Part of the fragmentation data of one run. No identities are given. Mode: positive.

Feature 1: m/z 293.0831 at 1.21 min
<mass_to_charge>90.015 96.080 149.941 159.879 160.137 161.134 163.198 193.088 204.063 208.947 210.019 244.977 250.257 273.216 291.126</mass_to_charge>
<intensity>18 12 6 12 100 31 8 2 17 6 12 14 10 29 17</intensity>

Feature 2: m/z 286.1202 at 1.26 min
<mass_to_charge>115.075 117.093 131.002 166.977 178.191 191.942 219.216 223.236 224.937 227.244 229.834 237.003 248.255 249.266 266.255 271.998</mass_to_charge>
<intensity>67 45 67 98 71 100 76 59 59 90 31 98 69 82 18 82</intensity>

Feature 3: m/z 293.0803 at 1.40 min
<mass_to_charge>102.095 116.968 158.118 160.096 160.135 161.059 161.132 162.104 168.942 185.067 249.225 250.043 273.213</mass_to_charge>
<intensity>22 19 24 35 100 23 30 11 10 4 26 27 24</intensity>

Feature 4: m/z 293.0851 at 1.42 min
<mass_to_charge>114.131 140.107 142.127 160.135 161.132 164.926 182.954 193.807 198.888 200.049 206.032 235.096 240.830 252.042 273.220 274.221 274.936 291.226</mass_to_charge>
<intensity>27 21 17 100 24 23 16 26 19 18 24 18 17 13 54 21 6 43</intensity>

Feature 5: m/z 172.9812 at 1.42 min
<mass_to_charge>106.908 115.041 124.991 125.990 128.119 153.091 159.165</mass_to_charge>
<intensity>57 26 70 100 80 74 19</intensity>

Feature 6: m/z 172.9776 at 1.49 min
<mass_to_charge>115.041 125.972 147.125 154.973 171.061 171.137 172.978</mass_to_charge>
<intensity>73 81 85 73 83 96 100</intensity>

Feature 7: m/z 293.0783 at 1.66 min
<mass_to_charge>140.106 159.927 160.135 161.140 179.980 183.142 187.231 271.984 273.217 274.827 290.695</mass_to_charge>
<intensity>19 16 100 15 20 19 2 15 23 20 22</intensity>

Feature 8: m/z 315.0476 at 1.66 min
<mass_to_charge>120.880 122.986 196.998 212.152 229.011 247.046 256.261 261.261 270.199 274.053 313.309</mass_to_charge>
<intensity>21 87 100 94 23 13 64 62 77 49 91</intensity>

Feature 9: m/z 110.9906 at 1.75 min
<mass_to_charge>84.974 91.026 91.951 109.102</mass_to_charge>
<intensity>84 100 11 77</intensity>

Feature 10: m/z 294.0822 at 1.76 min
<mass_to_charge>102.095 112.920 140.107 142.121 160.136 162.195 172.925 177.000 233.074 233.122 240.972 248.942 275.970 279.236</mass_to_charge>
<intensity>34 12 26 52 100 5 22 23 22 6 43 26 9 26</intensity>

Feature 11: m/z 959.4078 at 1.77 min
<mass_to_charge>321.113 387.227 404.121 648.014 675.220 675.654 736.161 765.872 771.787 798.317 803.352 812.005 858.000 871.002 871.883 873.029 895.410 907.257</mass_to_charge>
<intensity>54 73 96 61 48 54 54 71 55 68 79 52 70 55 46 84 100 50</intensity>

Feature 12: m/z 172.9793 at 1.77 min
<mass_to_charge>97.965 109.107 131.931 154.963 155.109 171.067 171.145</mass_to_charge>
<intensity>67 98 57 73 96 100 92</intensity>

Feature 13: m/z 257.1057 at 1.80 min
<mass_to_charge>92.879 117.088 131.016 139.114 143.019 143.956 173.174 177.164 184.202 201.193 205.027 207.139 231.933 240.997</mass_to_charge>
<intensity>77 21 52 16 24 71 8 68 100 68 65 63 47 74</intensity>

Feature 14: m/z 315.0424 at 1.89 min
<mass_to_charge>89.075 96.938 128.110 201.196 221.038 223.105 255.027 295.126</mass_to_charge>
<intensity>60 100 75 38 85 85 49 42</intensity>

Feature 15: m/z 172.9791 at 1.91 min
<mass_to_charge>109.102 131.938 132.121 148.982 155.107 156.114</mass_to_charge>
<intensity>56 100 41 44 41 27</intensity>

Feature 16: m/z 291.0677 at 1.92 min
<mass_to_charge>91.001 109.088 140.108 142.121 156.896 158.125 159.919 160.136 161.132 169.981 195.957 199.073 216.195 245.959 252.880 273.221 274.216 289.215</mass_to_charge>
<intensity>25 19 34 25 30 25 26 100 19 30 14 25 25 40 21 29 20 33</intensity>

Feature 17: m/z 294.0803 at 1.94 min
<mass_to_charge>102.095 104.968 160.136 161.144 165.123 177.117 209.114 252.978 274.219 277.115 290.752</mass_to_charge>
<intensity>31 33 100 56 24 26 33 24 33 13 30</intensity>

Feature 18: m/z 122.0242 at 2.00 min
<mass_to_charge>94.909 104.077 106.066 113.968</mass_to_charge>
<intensity>85 100 60 79</intensity>

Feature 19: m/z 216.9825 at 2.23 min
<mass_to_charge>84.945 98.097 134.993 136.017 157.091 162.933 174.988 182.911 184.937 186.815 187.866 194.007 199.084 205.977 215.093 215.151</mass_to_charge>
<intensity>60 49 40 25 49 88 47 19 66 53 49 51 100 72 53 60</intensity>

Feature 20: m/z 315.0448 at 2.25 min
<mass_to_charge>186.967 199.042 207.001 209.016 209.082 228.924 248.892 270.857 275.233 275.904 295.222 313.207</mass_to_charge>
<intensity>100 65 68 62 61 52 35 73 39 73 48 45</intensity>

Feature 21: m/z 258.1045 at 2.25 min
<mass_to_charge>141.814 142.940 152.048 153.130 169.976 185.992 194.945 218.978 237.945 242.975</mass_to_charge>
<intensity>10 88 65 90 92 87 48 71 75 100</intensity>

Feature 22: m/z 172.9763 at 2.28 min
<mass_to_charge>150.019 150.045 158.007 171.049 171.067</mass_to_charge>
<intensity>74 98 100 62 90</intensity>

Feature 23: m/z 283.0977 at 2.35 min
<mass_to_charge>109.102 129.089 131.102 167.144 182.155 193.993 222.042 223.093 223.123 224.937 244.983 262.102 263.098 265.246 281.140 281.245</mass_to_charge>
<intensity>28 30 19 35 40 38 53 25 39 32 27 33 36 100 42 29</intensity>

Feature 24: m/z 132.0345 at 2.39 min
<mass_to_charge>113.965 114.106 121.999</mass_to_charge>
<intensity>72 72 100</intensity>

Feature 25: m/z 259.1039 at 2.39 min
<mass_to_charge>198.919 198.983 205.144 219.022 221.221 235.966 237.159 241.176 257.081 257.248</mass_to_charge>
<intensity>38 27 46 40 46 35 31 42 46 100</intensity>

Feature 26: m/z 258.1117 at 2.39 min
<mass_to_charge>127.051 129.003 139.112 173.158 199.112 200.868 204.808 219.945 223.057 229.147 237.022 237.221 237.856 239.148 242.178 256.188</mass_to_charge>
<intensity>90 74 59 55 69 69 60 100 83 97 38 57 66 66 64 71</intensity>

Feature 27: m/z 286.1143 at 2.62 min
<mass_to_charge>109.917 111.082 155.027 164.979 175.987 215.204 221.047 227.016 253.148 277.012</mass_to_charge>
<intensity>62 53 81 64 61 55 59 100 69 69</intensity>

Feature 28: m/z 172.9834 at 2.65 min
<mass_to_charge>114.097 115.041 125.133 128.992 130.011 132.002 157.997 171.072</mass_to_charge>
<intensity>60 55 20 77 83 50 67 100</intensity>

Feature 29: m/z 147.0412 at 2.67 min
<mass_to_charge>105.958 111.105 119.039 120.111 121.979 122.021 128.040 128.949 129.119 129.139 130.117 132.066 134.120 138.121 141.116</mass_to_charge>
<intensity>38 59 39 55 40 12 37 47 100 16 51 48 36 38 46</intensity>

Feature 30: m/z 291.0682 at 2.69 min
<mass_to_charge>106.064 112.114 138.118 140.106 140.921 142.132 142.959 160.134 163.202 179.074 209.082 243.052 273.224 273.987 275.220</mass_to_charge>
<intensity>20 20 22 19 2 21 21 100 8 17 16 14 49 12 20</intensity>

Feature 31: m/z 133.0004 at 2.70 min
<mass_to_charge>94.870 104.055 113.972 131.009 131.045</mass_to_charge>
<intensity>77 100 93 88 27</intensity>

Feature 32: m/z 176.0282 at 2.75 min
<mass_to_charge>115.036 116.020 126.947 128.955 138.095 157.085 157.987 158.116 158.962 160.978 161.084 174.084 174.105 174.160</mass_to_charge>
<intensity>72 45 68 52 59 61 49 64 100 83 67 71 62 59</intensity>

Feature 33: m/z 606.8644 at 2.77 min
<mass_to_charge>158.017 170.885 183.077 252.930 279.053 298.823 322.105 351.204 357.084 390.909 430.866 453.932 455.217 472.009 520.854 585.402 591.098 605.208</mass_to_charge>
<intensity>31 34 41 42 26 34 36 23 43 40 38 38 36 37 29 36 42 100</intensity>

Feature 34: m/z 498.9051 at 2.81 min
<mass_to_charge>273.046 278.994 365.215 375.988 383.068 395.483 399.017 407.915 408.096 413.242 432.263 438.938 438.988 441.305 454.874 457.961 461.921 495.234</mass_to_charge>
<intensity>55 100 68 89 36 70 57 87 72 87 85 87 64 91 55 89 72 60</intensity>

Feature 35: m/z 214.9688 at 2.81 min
<mass_to_charge>172.952 195.988 197.026 213.165</mass_to_charge>
<intensity>79 83 81 100</intensity>

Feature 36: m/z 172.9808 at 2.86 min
<mass_to_charge>107.001 115.041 130.013 130.039 131.935 156.961</mass_to_charge>
<intensity>90 100 78 73 88 84</intensity>

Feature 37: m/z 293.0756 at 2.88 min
<mass_to_charge>140.111 141.112 160.136 161.135 162.147 165.939 184.102 191.143 205.021 211.946 219.175 232.973 238.172 273.225 279.139 281.959 291.224 291.271</mass_to_charge>
<intensity>21 16 100 17 20 24 15 14 21 17 23 12 22 25 20 12 22 18</intensity>

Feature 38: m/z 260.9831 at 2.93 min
<mass_to_charge>131.004 259.114</mass_to_charge>
<intensity>100 66</intensity>

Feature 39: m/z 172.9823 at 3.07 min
<mass_to_charge>88.958 90.118 100.992 107.058 115.039 126.945 130.968 132.015 146.120 148.024 148.051 150.018</mass_to_charge>
<intensity>89 87 71 25 70 66 39 80 100 91 86 86</intensity>

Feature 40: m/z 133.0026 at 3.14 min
<mass_to_charge>98.937 105.060 113.967 119.019 131.164</mass_to_charge>
<intensity>100 75 100 88 68</intensity>

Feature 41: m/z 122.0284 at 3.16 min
<mass_to_charge>105.070</mass_to_charge>
<intensity>100</intensity>

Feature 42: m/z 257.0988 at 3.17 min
<mass_to_charge>156.958 166.982 215.204 238.034 238.224 239.159 257.099</mass_to_charge>
<intensity>44 98 65 100 83 98 58</intensity>

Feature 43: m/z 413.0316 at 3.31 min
<mass_to_charge>135.116 208.953 221.989 254.020 323.031 323.231 331.966 337.266 337.870 339.346 341.236 345.155 353.936 389.285 397.241 411.302 411.342 411.387</mass_to_charge>
<intensity>29 45 50 58 27 27 39 25 22 28 27 48 50 36 59 40 100 24</intensity>

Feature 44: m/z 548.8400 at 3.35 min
<mass_to_charge>177.114 212.904 236.963 242.817 296.968 375.876 416.111 435.775 459.047 487.470 490.352 500.407 508.982 510.510 516.987 519.007 526.499 526.990</mass_to_charge>
<intensity>66 74 69 79 71 72 91 95 71 72 95 81 81 100 84 81 95 93</intensity>

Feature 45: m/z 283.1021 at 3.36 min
<mass_to_charge>100.992 103.077 111.118 131.009 146.951 149.004 167.151 191.944 194.945 199.168 209.992 217.006 226.954 235.016 243.229 263.134 267.262 281.118</mass_to_charge>
<intensity>82 100 68 86 80 88 57 70 86 23 86 61 89 68 77 79 75 59</intensity>

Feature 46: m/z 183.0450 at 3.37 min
<mass_to_charge>97.972 101.968 115.982 124.089 135.002 141.959 147.995 150.909 156.141 157.138 157.987 158.147 165.975</mass_to_charge>
<intensity>25 24 24 27 19 79 30 12 100 5 24 17 31</intensity>

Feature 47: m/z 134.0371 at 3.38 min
<mass_to_charge>85.995 99.101 114.108 131.075</mass_to_charge>
<intensity>8 71 100 87</intensity>

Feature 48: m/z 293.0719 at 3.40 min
<mass_to_charge>112.997 115.969 142.121 160.140 161.137 213.941 231.142 232.078 233.110 235.043 235.147 247.124 273.219 274.227 275.236</mass_to_charge>
<intensity>56 73 52 100 89 80 55 58 56 52 52 61 82 44 53</intensity>

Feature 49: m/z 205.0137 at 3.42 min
<mass_to_charge>91.054 128.960 141.962 144.996 147.830 148.080 151.948 154.082 160.000 162.098 163.941 164.012 170.947 178.119 178.144 179.132 186.953 192.021</mass_to_charge>
<intensity>18 23 15 20 20 26 19 24 14 25 14 18 25 100 26 17 21 24</intensity>

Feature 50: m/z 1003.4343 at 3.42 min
<mass_to_charge>134.037 440.874 478.191 518.549 647.983 701.829 760.889 798.822 805.998 806.637 817.969 865.781 904.441 943.992 944.987 949.873 950.800 962.489</mass_to_charge>
<intensity>23 21 24 17 20 21 27 19 19 17 22 17 21 100 39 21 18 22</intensity>

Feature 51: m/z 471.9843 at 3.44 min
<mass_to_charge>140.076 200.062 210.114 216.921 235.050 272.963 297.215 298.173 301.208 306.104 343.800 346.988 383.251 413.249 424.995 461.261 461.758 469.763</mass_to_charge>
<intensity>72 57 83 75 63 78 45 58 71 72 43 42 49 49 100 78 68 62</intensity>

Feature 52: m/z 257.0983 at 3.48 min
<mass_to_charge>93.074 135.176 169.892 194.939 198.896 223.048 239.147 240.140</mass_to_charge>
<intensity>100 64 62 73 57 66 87 52</intensity>

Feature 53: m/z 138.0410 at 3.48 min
<mass_to_charge>93.051 121.090 122.074 129.114 132.020 132.036 136.131</mass_to_charge>
<intensity>52 100 53 48 33 16 50</intensity>

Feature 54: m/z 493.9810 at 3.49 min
<mass_to_charge>166.091 184.072 221.897 232.014 251.088 353.142 390.928 401.289 407.967 412.994 424.921 437.967 452.987 473.199 483.270 484.298 491.260 491.768</mass_to_charge>
<intensity>100 79 56 79 65 59 70 56 50 61 56 55 59 56 79 80 67 77</intensity>

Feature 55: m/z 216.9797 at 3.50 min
<mass_to_charge>105.034 113.963 116.048 153.071 175.001 177.003 195.000 197.048</mass_to_charge>
<intensity>85 89 60 89 15 74 100 51</intensity>

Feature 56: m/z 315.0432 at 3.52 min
<mass_to_charge>199.078 215.990 220.987 227.163 237.939 239.048 244.055 265.174 268.957 272.960 275.877 279.143 313.108</mass_to_charge>
<intensity>43 34 26 39 38 53 32 32 57 68 36 100 30</intensity>

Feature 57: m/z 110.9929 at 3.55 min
<mass_to_charge>90.005 101.010 109.100</mass_to_charge>
<intensity>100 71 44</intensity>

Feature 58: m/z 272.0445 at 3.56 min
<mass_to_charge>78.977 107.968 119.086 140.111 148.084 150.070 158.072 158.947 158.967 160.141 164.030 172.089 174.988 179.063 198.111 210.902 214.125 229.059</mass_to_charge>
<intensity>47 47 54 59 60 67 58 55 63 69 64 100 47 53 49 73 62 58</intensity>

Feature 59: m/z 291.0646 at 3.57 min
<mass_to_charge>98.099 100.078 128.112 133.872 140.918 144.104 148.931 158.125 160.134 161.137 165.005 226.105 235.022 235.114 236.143 273.217 274.227 275.227</mass_to_charge>
<intensity>30 22 17 22 23 22 21 24 100 24 25 21 28 19 28 36 21 22</intensity>

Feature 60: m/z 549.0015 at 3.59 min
<mass_to_charge>115.980 122.038 276.983 355.762 409.335 425.061 430.052 491.014 504.292 510.492 517.983 519.556 526.487 527.296 531.022 538.482 546.841 547.367</mass_to_charge>
<intensity>78 78 93 78 94 76 83 72 94 83 80 76 100 76 76 96 87 91</intensity>

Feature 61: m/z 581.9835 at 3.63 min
<mass_to_charge>191.068 281.816 291.877 329.130 347.170 377.433 409.093 441.832 465.023 492.029 495.181 501.824 526.510 560.910 571.822 579.304 579.840 580.171</mass_to_charge>
<intensity>100 67 100 64 64 65 64 60 67 64 65 80 84 62 65 64 76 89</intensity>

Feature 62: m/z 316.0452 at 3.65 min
<mass_to_charge>131.004 166.876 191.022 226.893 255.949 273.062 273.124 275.901 278.063 285.960 287.048 299.900 313.215</mass_to_charge>
<intensity>54 8 92 54 53 59 80 100 61 29 68 27 93</intensity>

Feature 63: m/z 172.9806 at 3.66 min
<mass_to_charge>113.974 114.947 115.043 127.889 130.941 132.004 140.001 156.966 162.969 171.070</mass_to_charge>
<intensity>48 100 76 12 74 92 64 68 70 84</intensity>

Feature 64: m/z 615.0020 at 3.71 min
<mass_to_charge>133.092 135.005 265.171 368.115 421.830 462.267 492.982 495.828 497.264 513.951 523.897 558.325 564.990 574.204 604.860 607.732 610.305 613.308</mass_to_charge>
<intensity>63 48 35 44 39 64 43 44 52 68 41 93 37 43 55 36 60 100</intensity>

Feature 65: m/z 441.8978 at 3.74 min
<mass_to_charge>144.078 172.886 200.922 204.074 267.780 321.945 323.232 349.015 425.303 436.186 439.896 440.236</mass_to_charge>
<intensity>36 18 27 25 23 27 21 31 22 17 100 37</intensity>

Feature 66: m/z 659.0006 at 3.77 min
<mass_to_charge>276.158 342.716 356.952 391.294 437.051 438.063 447.944 449.267 452.242 538.888 565.108 574.848 627.380 638.369 639.073 641.420 656.043 656.917</mass_to_charge>
<intensity>70 100 69 49 70 65 53 61 70 57 55 57 55 77 58 65 61 92</intensity>

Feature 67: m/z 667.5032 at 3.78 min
<mass_to_charge>177.117 228.124 329.856 353.206 377.019 401.944 435.098 437.109 452.817 459.166 463.663 475.197 514.406 577.992 583.521 626.503 638.374 653.466</mass_to_charge>
<intensity>75 69 100 54 66 75 56 78 56 56 81 64 86 80 97 75 63 66</intensity>

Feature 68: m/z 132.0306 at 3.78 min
<mass_to_charge>113.966 114.101 118.055 130.162</mass_to_charge>
<intensity>49 49 100 57</intensity>

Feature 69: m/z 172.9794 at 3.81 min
<mass_to_charge>111.084 128.987 130.009 130.043 132.008 133.929</mass_to_charge>
<intensity>100 100 47 74 35 60</intensity>

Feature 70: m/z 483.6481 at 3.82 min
<mass_to_charge>135.000 197.912 206.941 213.974 266.248 354.719 393.194 398.028 421.037 423.172 423.434 444.241 446.786 466.892 475.284 481.256 481.924 481.959</mass_to_charge>
<intensity>65 100 65 97 56 56 54 44 51 63 47 72 78 57 62 41 60 78</intensity>

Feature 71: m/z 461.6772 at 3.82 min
<mass_to_charge>155.097 185.940 190.123 199.129 221.143 228.951 243.164 255.246 287.183 327.093 335.766 349.160 381.173 398.933 399.025 399.057 454.916 459.307</mass_to_charge>
<intensity>52 50 62 51 100 56 41 64 49 40 30 47 42 42 31 50 34 46</intensity>

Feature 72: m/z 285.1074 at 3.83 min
<mass_to_charge>111.122 125.098 137.136 181.163 184.946 196.013 201.182 201.857 242.978 249.247 263.005 283.152</mass_to_charge>
<intensity>71 100 56 78 27 91 89 87 24 78 71 89</intensity>

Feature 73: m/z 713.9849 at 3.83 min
<mass_to_charge>328.978 466.930 483.896 485.136 583.166 597.892 602.870 613.649 625.468 635.898 637.826 656.645 689.025 702.442 711.389 711.915 711.952 712.411</mass_to_charge>
<intensity>76 78 69 90 69 84 71 84 84 90 86 78 86 69 96 100 88 96</intensity>

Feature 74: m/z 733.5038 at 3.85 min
<mass_to_charge>393.882 475.085 491.901 538.995 582.109 612.299 640.926 641.566 641.879 658.595 663.732 674.786 685.029 689.845 693.425 699.275 714.966 730.454</mass_to_charge>
<intensity>52 82 67 49 46 46 58 52 66 60 79 48 49 45 45 46 72 100</intensity>

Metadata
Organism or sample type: Homo sapiens
Instrument: maXis
Preparation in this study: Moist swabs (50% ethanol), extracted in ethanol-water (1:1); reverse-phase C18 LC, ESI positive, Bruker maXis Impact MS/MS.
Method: electrospray ionization (positive), C18 reverse phase, maXis Impact
Extract: ethanol-water (1:1)
Clinical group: healthy
Material: skin swab
Dataset: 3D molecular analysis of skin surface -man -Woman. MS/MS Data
